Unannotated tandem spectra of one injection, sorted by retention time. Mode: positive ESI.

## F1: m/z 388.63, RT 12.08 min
104.97, 314
146.75, 386
155.82, 279
160.84, 229
184.84, 343
218.74, 307
220.76, 279
221.50, 286
286.62, 264
288.70, 250
295.86, 243
314.70, 286
330.69, 307
340.65, 300
386.61, 300
388.57, 236
388.63, 1000
388.69, 293

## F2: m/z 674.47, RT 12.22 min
140.88, 303
197.66, 383
221.77, 333
226.59, 1000
258.17, 290
263.84, 383
376.39, 395
501.69, 710
503.71, 445
519.68, 741
520.67, 309
588.58, 309
669.73, 321
670.32, 333
670.52, 358
670.57, 340
672.42, 432
672.46, 463

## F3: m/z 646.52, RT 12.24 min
106.79, 268
150.84, 301
188.83, 307
203.74, 268
208.78, 314
226.59, 386
238.74, 314
276.49, 268
310.68, 268
321.68, 418
340.77, 353
438.47, 320
642.54, 320
643.56, 301
644.54, 373
644.60, 274
646.37, 471
646.53, 1000

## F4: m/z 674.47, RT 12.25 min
106.06, 491
108.61, 427
123.66, 446
135.90, 446
229.33, 427
389.70, 418
501.71, 727
502.70, 446
519.68, 673
520.68, 1000
612.58, 418
670.26, 473
670.29, 436
670.51, 964
671.32, 627
672.29, 418
672.43, 436
672.52, 418

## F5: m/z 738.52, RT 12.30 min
64.90, 301
158.71, 295
163.75, 306
190.87, 295
220.77, 324
226.59, 804
238.68, 277
333.66, 306
362.35, 1000
430.22, 266
674.52, 266
699.97, 266
734.26, 318
734.31, 370
736.34, 486
736.53, 283
738.47, 370
738.51, 515

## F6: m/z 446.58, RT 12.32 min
107.80, 1000
116.31, 386
150.84, 500
158.71, 833
166.84, 500
178.71, 377
248.78, 368
286.79, 447
308.36, 386
368.25, 395
376.63, 386
386.67, 404
442.59, 377
443.71, 368
444.56, 746
444.63, 544
446.58, 649
446.63, 509

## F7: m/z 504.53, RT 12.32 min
94.56, 147
137.85, 208
152.89, 154
157.38, 168
173.51, 161
226.59, 176
256.45, 172
274.66, 151
302.62, 151
370.57, 276
410.64, 172
424.58, 161
500.57, 197
500.66, 254
501.59, 154
502.51, 154
502.55, 190
504.52, 1000

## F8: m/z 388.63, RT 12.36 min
88.24, 211
108.93, 146
135.50, 129
144.75, 121
164.83, 161
170.82, 114
178.70, 114
209.98, 132
255.75, 178
260.70, 136
320.65, 114
326.70, 146
335.54, 139
373.64, 136
386.62, 232
388.58, 107
388.63, 1000
388.71, 157

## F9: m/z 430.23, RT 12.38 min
54.48, 51
90.83, 62
124.89, 49
158.71, 1000
160.76, 44
176.68, 44
190.76, 92
226.59, 196
227.60, 47
274.66, 47
274.73, 45
294.64, 52
314.70, 50
318.68, 76
370.60, 50
372.65, 65
430.57, 76
430.58, 77

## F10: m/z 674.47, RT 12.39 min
124.90, 225
158.71, 361
219.14, 193
226.60, 221
248.40, 188
270.54, 271
362.35, 348
392.45, 205
501.70, 303
519.68, 1000
520.68, 250
521.70, 307
669.57, 225
671.34, 254
671.52, 291
672.27, 213
672.53, 250
674.45, 193

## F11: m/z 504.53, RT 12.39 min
106.78, 388
107.80, 488
120.87, 438
161.96, 438
178.86, 488
220.80, 388
232.78, 421
234.76, 413
279.99, 405
358.64, 413
414.74, 727
415.74, 645
432.56, 479
435.46, 397
445.59, 488
502.52, 504
504.53, 1000
504.67, 446

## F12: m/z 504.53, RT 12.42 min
69.40, 264
81.35, 234
132.78, 289
158.71, 274
198.78, 264
284.41, 254
305.51, 228
332.74, 228
370.57, 487
402.58, 244
444.57, 223
461.17, 274
501.64, 305
502.48, 223
502.52, 269
502.56, 563
502.59, 437
504.53, 1000

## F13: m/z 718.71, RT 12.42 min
61.13, 342
100.82, 304
148.90, 304
163.82, 298
175.68, 304
226.59, 1000
242.54, 329
243.55, 829
244.55, 317
258.75, 323
422.07, 336
449.16, 298
584.62, 298
586.57, 342
647.52, 405
715.34, 354
716.42, 329
718.42, 494

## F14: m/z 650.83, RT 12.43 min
158.71, 291
164.90, 224
190.77, 316
216.57, 240
226.59, 1000
242.54, 255
243.55, 235
344.35, 209
378.64, 255
445.58, 214
584.62, 240
607.46, 235
646.52, 383
647.36, 245
648.40, 296
650.43, 281
650.50, 270
650.97, 240

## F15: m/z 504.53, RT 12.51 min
163.81, 333
190.79, 477
232.67, 311
243.55, 424
277.81, 311
290.77, 326
302.69, 333
376.63, 341
432.59, 318
453.49, 326
456.54, 326
457.54, 492
459.54, 394
500.66, 311
502.48, 523
502.57, 356
504.53, 1000
504.57, 515

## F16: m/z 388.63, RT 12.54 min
75.48, 204
100.66, 263
122.92, 241
134.37, 365
148.86, 307
232.75, 351
286.69, 234
286.75, 453
296.27, 343
330.73, 219
331.76, 285
338.93, 328
345.67, 343
350.26, 256
386.59, 256
386.63, 679
388.63, 1000
388.69, 285

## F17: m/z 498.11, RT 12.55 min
75.50, 100
90.83, 88
93.20, 88
154.74, 94
158.71, 933
160.76, 102
180.90, 100
226.59, 1000
227.59, 100
228.59, 100
288.66, 90
348.63, 90
380.55, 94
429.60, 94
494.54, 100
495.47, 110
496.04, 125
496.53, 98

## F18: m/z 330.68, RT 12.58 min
47.56, 342
50.47, 528
111.34, 81
134.90, 415
146.77, 382
175.78, 342
188.45, 81
207.55, 382
208.50, 81
227.51, 276
240.90, 228
244.75, 236
273.73, 309
287.68, 195
328.61, 211
328.86, 268
330.68, 1000
330.77, 98

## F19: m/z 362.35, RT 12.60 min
68.04, 380
80.92, 264
82.47, 388
91.84, 314
122.91, 339
158.72, 1000
192.77, 405
226.58, 289
227.61, 397
227.68, 347
248.71, 281
257.78, 298
263.62, 438
276.67, 339
318.71, 273
344.64, 281
358.81, 339
360.64, 273

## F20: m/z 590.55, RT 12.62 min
95.18, 138
110.66, 169
134.79, 132
153.33, 135
226.59, 208
295.03, 144
432.65, 132
471.46, 132
474.14, 132
490.55, 132
536.71, 155
586.51, 144
587.41, 141
587.53, 265
587.63, 132
588.46, 172
588.55, 155
590.55, 1000

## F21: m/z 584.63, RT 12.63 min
140.74, 206
158.71, 476
226.59, 412
242.54, 288
244.69, 262
282.80, 210
292.42, 193
297.84, 215
312.76, 197
414.69, 219
499.47, 202
513.56, 206
556.54, 202
582.47, 249
582.60, 271
582.96, 206
584.56, 425
584.63, 1000

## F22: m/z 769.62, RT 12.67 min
60.21, 105
107.87, 93
142.91, 97
158.71, 192
158.86, 116
184.67, 131
219.80, 97
226.59, 1000
228.60, 93
294.48, 162
350.62, 114
362.35, 350
430.23, 384
431.22, 171
498.19, 95
540.64, 93
600.22, 97
765.38, 99

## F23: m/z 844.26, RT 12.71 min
122.85, 375
226.50, 368
226.59, 684
274.72, 331
294.47, 375
296.62, 309
347.60, 331
437.18, 412
461.65, 412
493.47, 309
576.45, 331
590.55, 544
591.56, 309
633.89, 323
839.36, 353
841.30, 471
841.40, 441
844.27, 1000

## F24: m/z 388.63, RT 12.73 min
122.89, 372
158.15, 333
178.71, 294
184.69, 302
185.04, 326
190.76, 310
194.75, 364
202.75, 403
253.59, 310
262.67, 357
277.47, 411
286.69, 302
288.35, 294
320.62, 357
332.63, 333
386.61, 341
386.65, 349
388.63, 1000

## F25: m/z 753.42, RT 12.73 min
142.12, 333
143.74, 305
177.74, 305
180.76, 674
183.67, 340
234.68, 861
242.54, 340
252.67, 1000
254.68, 368
270.65, 556
364.73, 354
428.53, 396
448.68, 312
611.51, 312
693.38, 340
750.29, 431
751.28, 312
753.34, 556

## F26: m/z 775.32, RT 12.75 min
134.79, 264
181.13, 320
182.78, 269
183.78, 244
200.24, 264
221.17, 244
226.59, 1000
304.72, 233
362.39, 218
403.63, 223
438.20, 218
582.93, 233
611.62, 244
772.35, 330
773.29, 523
773.37, 233
775.30, 492
775.32, 396

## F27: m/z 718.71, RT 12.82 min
124.93, 521
128.12, 511
158.71, 490
200.76, 479
226.59, 1000
242.54, 521
243.55, 636
278.72, 479
324.76, 656
340.76, 500
366.33, 562
389.38, 500
391.66, 656
430.22, 531
656.45, 521
714.47, 490
716.51, 625
718.36, 646

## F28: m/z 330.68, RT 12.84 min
87.06, 147
149.99, 218
218.41, 156
239.87, 208
239.89, 261
314.66, 142
328.67, 213
328.89, 152
330.68, 1000

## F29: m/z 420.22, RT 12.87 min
158.71, 326
192.77, 371
216.58, 689
320.71, 333
349.58, 348
352.70, 393
362.66, 319
400.67, 482
416.70, 563
416.77, 407
417.49, 326
417.59, 726
417.70, 341
418.61, 1000
418.65, 452
420.52, 578
420.55, 585
420.56, 570

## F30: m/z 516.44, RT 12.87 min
82.43, 361
107.79, 361
123.92, 368
158.71, 346
226.59, 451
236.74, 368
269.52, 361
366.55, 376
412.61, 361
446.59, 338
482.52, 451
487.43, 346
512.42, 421
513.41, 421
514.59, 511
514.62, 1000
516.44, 481
516.61, 428

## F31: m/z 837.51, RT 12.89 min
148.90, 89
158.71, 89
198.83, 91
226.59, 463
235.65, 100
253.71, 84
294.47, 86
327.70, 107
362.35, 688
363.35, 113
430.23, 1000
431.23, 144
464.63, 93
469.19, 104
498.10, 275
565.99, 104
837.39, 169
837.51, 86

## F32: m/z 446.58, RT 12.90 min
158.71, 778
158.82, 335
174.83, 335
188.69, 309
204.76, 349
208.69, 329
240.63, 369
254.76, 315
258.62, 322
261.41, 369
310.63, 329
320.68, 362
352.23, 369
398.59, 302
430.58, 295
444.55, 718
444.66, 449
446.58, 1000

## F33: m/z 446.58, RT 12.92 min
56.62, 228
100.53, 256
107.80, 261
178.70, 289
206.77, 256
218.72, 305
248.71, 222
250.72, 239
306.68, 256
311.73, 233
365.45, 222
397.63, 244
408.16, 244
416.59, 300
444.59, 256
444.64, 333
446.52, 305
446.58, 1000

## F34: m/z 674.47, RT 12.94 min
149.32, 165
226.59, 361
259.79, 169
263.85, 169
272.75, 203
306.67, 286
430.24, 173
501.70, 274
502.71, 218
519.68, 1000
521.68, 173
576.22, 241
584.37, 169
614.57, 173
670.30, 271
672.46, 199
674.49, 259
674.54, 203

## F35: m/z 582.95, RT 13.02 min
129.57, 500
158.71, 421
174.66, 447
226.59, 851
243.56, 368
272.61, 430
292.49, 386
320.64, 404
324.53, 395
362.36, 1000
376.46, 386
447.19, 377
541.55, 377
579.42, 438
580.31, 491
580.44, 825
580.50, 412
580.79, 421

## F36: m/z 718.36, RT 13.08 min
156.88, 174
158.71, 460
181.71, 282
226.59, 868
232.78, 226
242.54, 216
243.56, 268
311.45, 188
324.76, 247
336.61, 185
362.35, 359
391.67, 178
430.23, 432
565.59, 213
574.61, 223
661.40, 206
663.99, 185
718.36, 1000

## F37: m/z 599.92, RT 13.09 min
119.46, 203
158.71, 335
201.02, 194
216.58, 211
226.59, 1000
236.78, 194
276.59, 203
312.68, 194
327.38, 223
348.43, 190
362.35, 235
363.36, 219
430.23, 331
475.13, 203
498.11, 223
595.65, 508
596.65, 508
597.67, 203

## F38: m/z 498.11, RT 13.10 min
47.86, 45
90.83, 95
102.56, 46
106.79, 65
157.06, 47
158.71, 1000
159.72, 101
226.59, 882
227.60, 65
228.59, 67
230.56, 65
230.61, 47
231.69, 47
298.44, 65
358.70, 45
495.55, 81
496.05, 47
498.48, 47

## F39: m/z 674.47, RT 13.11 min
110.91, 111
139.13, 99
155.80, 143
174.66, 95
226.59, 382
246.85, 155
263.85, 177
265.83, 99
270.55, 97
362.36, 115
501.70, 719
501.78, 135
502.70, 302
519.68, 1000
520.69, 511
521.68, 214
599.53, 143
670.50, 97

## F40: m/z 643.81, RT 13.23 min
102.24, 392
158.71, 500
209.78, 297
226.59, 1000
249.87, 291
263.85, 412
286.53, 304
288.47, 291
304.41, 567
341.57, 284
362.34, 318
410.18, 669
430.18, 399
478.05, 392
501.71, 318
524.44, 324
567.87, 331
640.42, 291

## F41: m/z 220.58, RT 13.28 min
67.51, 369
70.30, 483
76.31, 393
77.63, 148
90.91, 352
101.79, 180
116.75, 656
125.79, 426
132.72, 271
134.73, 1000
140.69, 524
152.44, 361
153.71, 426
158.68, 410
158.71, 320
188.67, 279
204.60, 295

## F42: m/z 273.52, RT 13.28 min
70.10, 259
100.60, 234
125.83, 249
134.73, 268
140.69, 551
142.66, 268
158.68, 1000
174.62, 337
176.66, 600
189.60, 244
192.61, 278
193.88, 263
194.64, 654
198.25, 278
204.60, 239
211.58, 239
228.60, 239
234.53, 273

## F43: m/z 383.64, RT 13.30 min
137.81, 422
177.72, 446
213.67, 398
214.57, 594
218.56, 422
227.61, 532
232.53, 430
232.56, 938
250.54, 1000
295.61, 414
312.40, 508
314.65, 547
318.35, 438
333.56, 414
340.35, 446
341.79, 477
363.18, 406
363.77, 438

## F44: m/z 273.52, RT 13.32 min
131.76, 383
132.37, 318
144.68, 331
146.68, 435
156.84, 338
158.67, 1000
158.69, 487
160.67, 299
169.68, 318
172.21, 318
174.62, 403
181.65, 331
192.64, 312
194.64, 318
210.60, 429
212.61, 422
217.53, 364
221.57, 318

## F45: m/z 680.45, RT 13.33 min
119.62, 410
139.82, 514
280.82, 444
281.82, 326
352.62, 306
396.54, 306
456.65, 375
500.32, 375
502.71, 514
519.69, 458
520.69, 632
521.68, 354
541.63, 1000
542.63, 653
543.63, 319
556.87, 306
589.66, 389
653.04, 375

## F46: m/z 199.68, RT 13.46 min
56.68, 459
68.34, 441
96.79, 486
99.00, 360
107.99, 252
108.50, 423
115.80, 432
116.75, 874
120.76, 991
128.74, 468
138.73, 1000
138.74, 648
156.72, 820
158.72, 423
163.71, 441
172.70, 486
174.67, 486
174.70, 478

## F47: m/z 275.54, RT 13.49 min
72.24, 292
134.72, 261
152.71, 286
167.17, 298
180.69, 255
181.62, 304
188.53, 385
198.62, 273
199.62, 342
212.58, 280
216.59, 435
217.60, 255
218.60, 292
227.86, 261
234.52, 286
234.58, 1000
237.51, 286
252.56, 559

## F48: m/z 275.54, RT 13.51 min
77.41, 239
90.86, 266
97.39, 234
164.46, 248
165.64, 239
167.65, 367
180.20, 271
191.64, 215
198.62, 1000
199.61, 399
201.60, 385
208.60, 225
216.60, 848
220.59, 220
225.76, 215
234.58, 922
235.57, 349
252.56, 390

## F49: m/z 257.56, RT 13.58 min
57.09, 375
128.74, 319
177.62, 347
186.63, 299
187.14, 340
198.61, 299
199.13, 417
204.59, 326
209.61, 375
210.60, 375
212.58, 305
216.60, 500
217.59, 305
218.59, 410
230.56, 312
234.58, 1000
236.57, 326
252.51, 299

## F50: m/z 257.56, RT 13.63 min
50.17, 228
60.66, 280
68.18, 264
130.72, 254
162.75, 269
171.81, 150
182.62, 228
183.63, 238
193.94, 202
194.51, 254
199.61, 264
201.62, 316
213.33, 238
216.59, 425
217.60, 311
222.60, 347
234.58, 352
236.57, 1000

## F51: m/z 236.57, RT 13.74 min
51.85, 465
115.78, 475
130.79, 555
132.60, 475
132.70, 426
136.81, 416
138.74, 485
138.85, 396
156.65, 416
168.20, 396
168.66, 416
168.71, 426
178.64, 515
193.64, 435
205.71, 525
210.50, 426
234.58, 1000
236.60, 475

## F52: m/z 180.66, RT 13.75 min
95.82, 408
98.82, 428
113.78, 357
116.74, 357
117.80, 418
122.75, 347
122.81, 479
127.86, 408
129.81, 500
135.34, 521
136.27, 449
138.74, 1000
140.72, 551
141.73, 418
149.64, 602
156.72, 286
174.71, 286
180.79, 561

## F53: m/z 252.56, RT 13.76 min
73.94, 409
76.56, 409
106.91, 455
126.68, 394
142.25, 318
174.70, 318
177.64, 341
181.62, 356
185.61, 455
188.61, 455
198.62, 485
200.59, 394
213.58, 326
216.59, 402
226.67, 326
234.58, 1000
239.58, 318
248.54, 356

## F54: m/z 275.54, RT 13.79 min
134.73, 119
139.04, 111
141.41, 115
147.77, 117
175.65, 111
185.72, 111
196.82, 123
198.61, 573
199.61, 236
203.11, 113
215.10, 113
216.60, 456
233.56, 111
234.26, 111
234.58, 1000
235.57, 212
236.53, 117
236.58, 109

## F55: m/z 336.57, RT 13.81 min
111.91, 484
184.75, 441
223.78, 473
242.53, 484
242.57, 441
256.55, 473
258.49, 678
260.51, 506
266.48, 462
267.51, 506
268.47, 484
275.47, 592
276.54, 506
277.47, 430
288.44, 419
294.45, 1000
295.45, 495
299.46, 430

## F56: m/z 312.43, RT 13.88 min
106.19, 403
112.99, 326
116.73, 333
120.72, 341
186.60, 457
204.09, 426
236.50, 457
240.57, 457
254.48, 442
254.51, 357
255.47, 333
258.49, 1000
260.50, 364
276.47, 535
282.43, 349
294.45, 372
299.42, 457
312.44, 450

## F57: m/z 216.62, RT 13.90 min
90.79, 422
96.87, 633
120.90, 378
123.81, 433
131.80, 555
134.73, 511
151.69, 478
156.71, 511
164.72, 489
171.67, 566
174.43, 489
174.69, 467
176.65, 555
176.69, 522
191.63, 555
194.63, 411
194.65, 566
197.68, 1000

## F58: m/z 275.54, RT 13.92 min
55.27, 207
88.86, 168
118.89, 165
133.70, 168
141.85, 161
145.71, 193
158.67, 253
175.78, 225
178.65, 154
193.14, 203
198.57, 165
198.62, 948
203.61, 186
216.60, 372
218.59, 182
234.58, 1000
252.56, 218
257.55, 158

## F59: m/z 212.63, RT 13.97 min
107.30, 477
107.91, 411
116.74, 1000
120.88, 355
133.77, 467
136.73, 402
138.75, 402
142.76, 486
145.25, 523
158.67, 421
168.66, 448
171.22, 458
176.65, 365
182.65, 551
191.63, 561
195.60, 402
207.59, 580
208.72, 374

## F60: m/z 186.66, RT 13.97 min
87.80, 397
97.83, 369
99.79, 362
104.80, 340
106.79, 447
115.78, 745
116.78, 546
122.77, 355
124.78, 858
125.77, 411
133.76, 390
134.73, 475
135.76, 333
137.91, 312
141.75, 631
142.76, 1000
143.75, 369
169.81, 192

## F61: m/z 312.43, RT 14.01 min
82.89, 299
96.79, 365
97.47, 281
148.48, 317
148.71, 287
163.37, 312
188.58, 299
209.54, 287
226.06, 299
227.52, 287
253.53, 359
258.49, 312
262.50, 281
264.48, 305
276.46, 1000
278.50, 323
279.46, 299
294.45, 383

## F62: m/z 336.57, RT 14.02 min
53.28, 427
92.04, 476
96.26, 466
217.54, 456
227.43, 485
236.52, 583
241.55, 572
243.52, 456
245.99, 534
254.96, 398
260.52, 563
273.42, 408
276.47, 738
284.97, 437
294.45, 1000
295.45, 728
302.42, 563
304.42, 417

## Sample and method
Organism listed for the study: Bryozoans and Tunicates
Instrument: maXis
Study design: Benthic interaction samples (mostly bryozoans and tunicates) were collected from ARMS plates in Moorea.
Preparation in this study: Extracted with ethyl acetate and methanol; UPLC-MS/MS on a Bruker maXis qTOF.
Extract: ethyl acetate and methanol
Method: UPLC-MS/MS qTOF maXis
Setting: ARMS plates, Moorea, Pacific Ocean
Data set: Moorea Interactions 2014 UPLC-MS/MS qTOF Maxis
Repository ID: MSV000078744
